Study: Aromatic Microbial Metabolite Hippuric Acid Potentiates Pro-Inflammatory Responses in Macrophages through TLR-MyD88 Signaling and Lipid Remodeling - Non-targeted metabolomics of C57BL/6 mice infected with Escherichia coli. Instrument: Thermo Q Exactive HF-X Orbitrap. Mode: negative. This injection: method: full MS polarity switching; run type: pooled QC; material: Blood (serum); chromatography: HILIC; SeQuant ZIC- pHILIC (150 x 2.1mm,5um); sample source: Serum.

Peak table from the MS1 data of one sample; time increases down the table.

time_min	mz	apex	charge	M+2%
2.80	353.034	8.1e5	-	-
2.80	377.270	7.6e5	-	-
2.80	215.093	7.3e5	-	-
2.80	415.198	7.1e5	-	-
2.80	530.280	6.7e5	-	-
2.80	469.101	6.6e5	-	-
2.80	135.045	6.4e5	-	-
2.80	113.024	6.1e5	-	-
2.80	74.025	6.1e5	-	-
2.80	230.103	5.5e5	-	-
2.80	149.061	5.5e5	-	-
2.80	349.203	5.4e5	-	-
2.80	99.009	5.4e5	-	-
2.80	379.213	4.9e5	-	-
2.80	92.022	4.7e5	-	-
2.80	113.061	4.7e5	-	-
2.80	297.153	4.1e5	-	-
2.80	161.046	3.7e5	-	-
2.80	504.310	3.5e5	-	-
2.80	425.231	3.5e5	-	-
2.80	451.247	3.4e5	-	-
2.80	598.374	3.4e5	-	-
2.80	540.310	2.9e5	-	-
2.80	187.098	2.9e5	-	-
2.80	233.103	2.6e5	-	-
2.80	302.985	2.4e5	-	-
2.82	443.156	3.9e6	-	-
2.82	309.101	3.7e6	-	-
2.82	189.075	3.5e6	-	-
2.82	188.093	3.1e6	-	-
2.82	241.093	2.2e6	-	-
2.82	267.124	2.1e6	-	-
2.82	213.002	2.0e6	-	-
2.82	229.058	1.5e6	-	-
2.82	253.145	1.5e6	-	-
2.82	345.138	1.4e6	-	-
2.82	242.983	1.3e6	-	-
2.82	227.997	1.2e6	-	-
2.82	381.229	1.1e6	-	-
2.82	279.996	8.9e5	-	-
2.82	111.020	6.1e5	-	-
2.82	145.087	5.5e5	-	-
2.82	162.023	5.1e5	-	-
2.82	275.104	4.8e5	-	-
2.82	170.082	4.7e5	-	-
2.82	707.336	4.3e5	-	-
2.82	111.009	4.0e5	-	-
2.82	291.125	3.4e5	-	-
2.82	169.087	3.2e5	-	-
2.82	141.011	2.8e5	-	-
2.82	199.098	2.4e5	-	-
2.82	131.036	2.2e5	-	-
2.84	160.070	4.1e6	2	-
2.84	241.083	1.9e6	-	-
2.84	229.119	1.1e6	-	-
2.84	454.093	8.7e5	-	-
2.84	226.987	8.5e5	-	-
2.84	122.025	8.3e5	-	-
2.84	212.999	7.6e5	-	-
2.84	237.113	7.1e5	-	-
2.84	208.103	6.7e5	-	-
2.84	80.965	5.6e5	-	-
2.84	141.092	5.4e5	-	-
2.84	307.167	2.8e5	-	-
2.84	133.051	2.3e5	-	-
2.86	321.147	2.2e6	-	-
2.86	113.036	1.9e6	-	-
2.86	103.004	1.4e6	-	-
2.86	214.085	1.2e6	-	-
2.86	138.056	1.1e6	-	-
2.86	241.181	8.4e5	-	-
2.86	404.193	5.4e5	-	-
2.86	429.177	3.8e5	-	-
2.86	304.079	3.0e5	-	-
2.86	251.202	2.3e5	-	-
2.88	528.279	1.2e6	1	-
2.88	208.029	1.2e6	-	-
2.88	90.019	4.1e5	-	-
2.88	167.046	3.7e5	-	-
2.88	133.058	3.6e5	-	-
2.88	494.266	2.1e5	-	-
2.90	193.051	3.0e5	-	-
2.90	319.132	2.3e5	-	-
2.90	261.088	2.2e5	-	-
2.91	195.033	2.1e6	-	-
2.91	153.019	6.6e5	-	-
2.91	263.060	4.5e5	-	-
2.91	103.999	2.6e5	-	-
2.93	275.089	4.7e5	-	-
2.93	155.002	2.4e5	-	-
2.95	114.069	6.2e5	-	-
2.95	229.145	4.6e5	-	-
2.95	86.025	3.0e5	-	-
2.95	129.030	2.9e5	-	-
2.95	295.130	2.5e5	-	-
2.97	231.078	8.0e5	1	-
2.97	381.178	5.3e5	2	-
2.97	82.954	4.2e5	-	-
2.97	376.226	3.8e5	-	-
2.99	378.242	3.4e6	1	-
2.99	186.056	6.4e5	-	-
2.99	197.032	4.8e5	-	-
2.99	158.061	3.6e5	-	-
2.99	124.053	2.5e5	-	-
2.99	174.077	2.3e5	-	-
2.99	99.045	2.2e5	-	-
3.01	254.070	3.1e5	-	-
3.03	73.029	1.6e6	-	-
3.04	76.012	2.8e6	-	-
3.04	179.035	2.3e6	-	-
3.06	417.119	9.3e5	1	-
3.06	215.104	8.2e5	-	-
3.06	180.034	4.2e5	-	-
3.06	172.958	3.1e5	-	-
3.08	190.051	1.3e6	1	-
3.08	208.056	2.5e5	-	-
3.08	68.996	2.1e5	-	-
3.10	210.088	3.0e5	-	-
3.10	243.135	2.3e5	-	-
3.10	158.127	2.3e5	-	-
3.12	146.061	2.0e5	-	-
3.14	130.051	1.9e6	1	-
3.14	197.032	4.6e5	-	-
3.16	91.022	3.2e6	-	-
3.16	178.051	1.5e6	-	-
3.16	107.050	9.6e5	-	-
3.16	380.257	6.5e5	1	-
3.16	460.259	4.5e5	-	-
3.16	293.078	2.8e5	-	-
3.18	129.019	2.0e6	1	-
3.18	150.989	6.1e5	-	-
3.18	169.999	2.6e5	-	-
3.19	168.999	3.2e6	-	-
3.19	121.029	2.4e6	-	-
3.21	138.020	3.0e6	-	-
3.21	112.985	2.8e6	-	-
3.21	143.108	2.8e6	-	-
3.21	130.051	2.1e6	1	-
3.21	147.066	4.9e5	-	-
3.21	197.032	4.1e5	-	-
3.25	91.022	2.7e6	-	-
3.27	222.077	2.1e6	1	-
3.27	170.997	4.9e5	-	-
3.27	75.004	2.7e5	-	-
3.27	290.063	2.6e5	-	-
3.29	75.010	6.9e5	-	-
3.29	146.082	3.0e5	-	-
3.31	227.067	7.3e5	-	-
3.31	117.019	5.7e5	-	-
3.31	88.040	4.5e5	-	-
3.31	460.260	2.6e5	-	-
3.31	322.077	2.4e5	-	-
3.33	201.058	3.7e6	-	-
3.33	215.073	1.4e6	-	-
3.33	394.093	4.3e5	-	-
3.33	214.077	3.6e5	-	-
3.34	221.030	6.5e5	-	-
3.34	149.045	2.2e5	-	-
3.38	103.042	1.5e6	-	-
3.38	103.032	3.8e5	-	-
3.38	218.997	3.1e5	-	-
3.40	103.048	6.3e5	-	-
3.40	171.052	3.6e5	-	-
3.40	154.037	2.6e5	-	-
3.42	200.061	3.1e6	1	26
3.42	144.975	2.3e5	-	-
3.42	252.088	2.2e5	-	-
3.44	319.048	6.0e5	-	-
3.44	247.063	4.0e5	-	-
3.44	137.986	2.8e5	-	-
3.46	445.078	2.1e5	-	-
3.48	100.986	3.0e5	-	-
3.49	316.121	6.5e5	-	-
3.49	210.044	5.9e5	-	-
3.49	103.046	3.7e5	-	-
3.51	261.044	1.1e6	-	-
3.51	89.011	9.9e5	-	-
3.51	103.031	5.2e5	-	-
3.51	281.099	2.5e5	-	-
3.53	236.005	4.0e5	-	-
3.55	89.021	3.7e6	-	-
3.57	165.056	7.7e5	-	-
3.59	126.905	3.5e6	-	-
3.59	89.021	2.7e6	-	-
3.61	89.039	2.5e6	-	-
3.61	89.037	1.5e6	-	-
3.62	158.127	3.3e5	-	-
3.64	89.270	2.0e6	-	-
3.64	88.780	1.8e6	-	-
3.64	94.038	6.1e5	-	-
3.64	223.119	4.6e5	-	-
3.68	71.014	1.5e6	-	-
3.72	160.061	1.4e6	-	-
3.72	263.023	6.5e5	-	-
3.72	518.325	4.2e5	-	-
3.74	179.056	2.0e6	-	-
3.74	288.986	4.8e5	-	-
3.76	165.041	5.0e5	-	-
3.77	196.028	7.9e5	-	-
3.77	115.021	7.4e5	-	-
